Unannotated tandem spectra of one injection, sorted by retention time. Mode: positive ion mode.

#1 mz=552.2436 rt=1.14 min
Dominant [> 50 %]: 195.0357 / 358.2162
Major [15–50 %]: 552.2442 / 116.9683
Trace [≤ 4 %]: 134.9788

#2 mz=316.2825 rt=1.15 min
Dominant [> 50 %]: 281.2443
Major [15–50 %]: 299.2572 / 256.9635 / 245.2262
Minor [4–15 %]: 316.2780 / 235.2382 / 149.1301 / 253.2520 / 69.0738 / 95.0877 / 263.2316 / 155.1051 / 147.1206 / 81.0733 / 93.0746 / 256.9876 / 137.1351 / 67.0582
Trace [≤ 4 %]: 98.9760 / 221.1884 / 109.1010 / 299.2783 / 167.1431 / 165.1263 / 141.1266 / 214.9571 / 97.1019 / 163.1465

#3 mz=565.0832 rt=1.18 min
Dominant [> 50 %]: 371.0527
Major [15–50 %]: 195.0347
Minor [4–15 %]: 329.0067 / 565.0778 / 116.9682 / 311.0040
Trace [≤ 4 %]: 353.0401 / 268.9549 / 329.0290

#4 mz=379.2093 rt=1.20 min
Dominant [> 50 %]: 149.0252
Major [15–50 %]: 214.9513
Minor [4–15 %]: 195.0356 / 257.0010 / 101.0614 / 258.9681 / 119.0726
Trace [≤ 4 %]: 185.1246

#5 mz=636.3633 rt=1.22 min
Dominant [> 50 %]: 358.2162
Major [15–50 %]: 618.0033 / 441.9877
Minor [4–15 %]: 279.0970 / 636.3558
Trace [≤ 4 %]: 539.3154 / 362.0040 / 516.3058 / 339.8846

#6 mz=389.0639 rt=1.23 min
Dominant [> 50 %]: 195.0361
Major [15–50 %]: 116.9685 / 371.0548
Minor [4–15 %]: 134.9783 / 389.0629
Trace [≤ 4 %]: 152.9897 / 329.0080

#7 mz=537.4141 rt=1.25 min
Dominant [> 50 %]: 519.3984 / 501.3860
Major [15–50 %]: 184.0731 / 537.4079 / 389.3362 / 537.4218
Minor [4–15 %]: 125.0069 / 266.2232 / 223.1685 / 59.0618 / 450.1503 / 217.0192

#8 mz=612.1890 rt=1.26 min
Dominant [> 50 %]: 595.1584 / 612.1873
Major [15–50 %]: 539.0967 / 279.1176 / 335.1787
Minor [4–15 %]: 223.0449 / 223.0575 / 539.1281

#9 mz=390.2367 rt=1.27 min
Dominant [> 50 %]: 196.0400 / 195.0359
Major [15–50 %]: 390.2378 / 116.9680 / 372.0547 / 117.9714
Minor [4–15 %]: 134.9783 / 306.1912 / 306.1768
Trace [≤ 4 %]: 372.0811 / 152.9896 / 135.9832 / 57.0716

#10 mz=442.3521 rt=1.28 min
Dominant [> 50 %]: 442.3516
Minor [4–15 %]: 85.0315 / 388.3248
Trace [≤ 4 %]: 378.3397

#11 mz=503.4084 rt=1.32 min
Dominant [> 50 %]: 362.2782 / 503.4013
Minor [4–15 %]: 361.2893 / 277.2114 / 248.0687 / 331.2717 / 195.0362
Trace [≤ 4 %]: 121.1000 / 213.1721 / 485.3560 / 407.3213

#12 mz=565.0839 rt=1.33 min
Dominant [> 50 %]: 371.0529
Major [15–50 %]: 195.0356
Minor [4–15 %]: 329.0038 / 565.0807 / 116.9684
Trace [≤ 4 %]: 310.9953 / 268.9485 / 353.0373

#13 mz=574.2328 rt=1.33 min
Dominant [> 50 %]: 574.2310
Major [15–50 %]: 368.0670
Minor [4–15 %]: 204.0415 / 176.0109 / 323.1906 / 83.0527 / 184.0733
Trace [≤ 4 %]: 507.2427 / 135.0235 / 304.1078 / 353.1827 / 147.0210 / 322.1074 / 246.0532 / 211.0520 / 165.0291 / 274.0814 / 222.0570 / 215.0814 / 353.1974 / 304.0930 / 159.0206 / 82.0681 / 200.0442

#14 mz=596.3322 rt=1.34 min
Dominant [> 50 %]: 596.3319
Major [15–50 %]: 184.0734
Minor [4–15 %]: 550.1708 / 244.0347
Trace [≤ 4 %]: 195.0372 / 555.3345 / 104.1173 / 125.0026 / 594.4005 / 86.0972 / 402.1946 / 401.1966 / 165.0284

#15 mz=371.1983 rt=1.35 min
Dominant [> 50 %]: 371.1985 / 195.0365
Major [15–50 %]: 159.0203 / 116.9686 / 329.0054
Minor [4–15 %]: 311.0006 / 215.0831 / 268.9479 / 353.0437 / 355.0708 / 134.9780 / 294.9976
Trace [≤ 4 %]: 114.9545 / 232.9845 / 83.0543 / 184.8551 / 141.0122 / 267.0022 / 147.1166 / 355.0861 / 152.9902 / 147.0770 / 130.9819 / 118.9832

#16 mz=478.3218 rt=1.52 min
Dominant [> 50 %]: 337.2719
Major [15–50 %]: 460.2824
Minor [4–15 %]: 306.2763 / 263.2359 / 417.2477
Trace [≤ 4 %]: 62.0654 / 306.2905 / 476.7827 / 155.0115 / 216.0647

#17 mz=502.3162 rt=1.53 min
Dominant [> 50 %]: 461.1913
Major [15–50 %]: 232.9819 / 361.2715 / 443.2687 / 484.2838 / 485.3385 / 502.3098
Minor [4–15 %]: 250.9941 / 330.2762 / 485.3670 / 133.0898 / 313.2953 / 363.1703 / 319.2882 / 313.2741 / 287.2334 / 247.2042 / 148.8866 / 177.1100
Trace [≤ 4 %]: 201.1594 / 71.0867 / 91.0541

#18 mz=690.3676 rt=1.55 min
Dominant [> 50 %]: 496.3393
Major [15–50 %]: 184.0735 / 690.3672
Trace [≤ 4 %]: 478.3234 / 494.7671

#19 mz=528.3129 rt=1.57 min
Dominant [> 50 %]: 528.3070
Major [15–50 %]: 387.2986 / 383.1400 / 487.0334
Minor [4–15 %]: 510.2894 / 427.0062 / 67.0577
Trace [≤ 4 %]: 313.2592 / 295.2430 / 59.0621

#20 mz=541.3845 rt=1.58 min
Dominant [> 50 %]: 541.3907
Minor [4–15 %]: 523.4344
Trace [≤ 4 %]: 219.1325

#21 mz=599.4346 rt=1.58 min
Dominant [> 50 %]: 599.4377
Major [15–50 %]: 104.1077
Minor [4–15 %]: 581.3464
Trace [≤ 4 %]: 184.0717 / 360.1796 / 185.0776 / 496.3353 / 558.3635 / 597.5333 / 558.0641 / 539.2774

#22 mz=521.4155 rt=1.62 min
Dominant [> 50 %]: 521.4210 / 184.0718
Major [15–50 %]: 462.2567 / 503.4139 / 503.3297 / 104.1079 / 391.3580
Minor [4–15 %]: 461.1953 / 461.2470 / 485.4050 / 185.0758 / 503.3878 / 232.9803 / 467.3833 / 343.2597 / 124.9967 / 379.3026 / 195.0360 / 485.3762
Trace [≤ 4 %]: 369.2790 / 357.3708 / 519.6807 / 405.1389 / 101.0621 / 133.0963 / 129.0561 / 105.1126 / 151.1480

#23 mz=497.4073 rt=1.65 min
Dominant [> 50 %]: 184.0737
Major [15–50 %]: 479.3314 / 185.0762 / 104.1088
Minor [4–15 %]: 125.0008 / 105.1119 / 314.2772 / 495.7735 / 86.0989
Trace [≤ 4 %]: 420.2578 / 166.0627 / 258.1105

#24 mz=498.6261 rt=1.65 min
Dominant [> 50 %]: 184.0736 / 480.3354 / 185.0766
Major [15–50 %]: 186.0779 / 104.1082
Minor [4–15 %]: 105.1113 / 125.0002 / 86.0983 / 315.2799 / 496.7635
Trace [≤ 4 %]: 478.3293 / 421.2643 / 166.0641 / 313.2755 / 106.1129 / 87.1024

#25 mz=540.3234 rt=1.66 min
Dominant [> 50 %]: 540.3170
Major [15–50 %]: 437.1986
Minor [4–15 %]: 510.7771 / 478.3285 / 104.1082
Trace [≤ 4 %]: 522.4367 / 504.4104 / 481.2081

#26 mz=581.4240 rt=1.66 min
Dominant [> 50 %]: 581.4256
Major [15–50 %]: 184.0736 / 86.0986 / 510.3548
Minor [4–15 %]: 523.3522 / 465.2793 / 185.0757 / 86.1118 / 132.0498
Trace [≤ 4 %]: 104.1091 / 124.9992 / 198.0874 / 71.0872 / 71.0750

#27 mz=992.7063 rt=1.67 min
Dominant [> 50 %]: 496.3403 / 497.3438
Minor [4–15 %]: 184.0740 / 989.5307 / 600.4420 / 478.3280 / 479.3338 / 599.4379

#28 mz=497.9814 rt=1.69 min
Dominant [> 50 %]: 184.0734
Major [15–50 %]: 479.3335 / 185.0759 / 104.1088
Minor [4–15 %]: 125.0006 / 495.7846 / 314.2766 / 86.0979 / 166.0611
Trace [≤ 4 %]: 480.3323 / 186.0807 / 480.3669 / 259.1137 / 60.0859

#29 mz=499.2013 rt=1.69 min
Dominant [> 50 %]: 184.0741
Major [15–50 %]: 480.3293 / 186.0837 / 478.3265 / 499.2019 / 481.3351
Minor [4–15 %]: 104.1059 / 105.1137

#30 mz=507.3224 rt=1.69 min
Dominant [> 50 %]: 507.3250
Minor [4–15 %]: 104.1093 / 195.0402 / 478.3404 / 498.3242 / 330.0347 / 286.0105 / 478.3219 / 184.0732 / 496.3402 / 462.2973 / 459.2693
Trace [≤ 4 %]: 496.3606 / 351.1778 / 125.0011

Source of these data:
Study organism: Homo sapiens/Rattus norvegicus
Method: QTOF positive mode
Project: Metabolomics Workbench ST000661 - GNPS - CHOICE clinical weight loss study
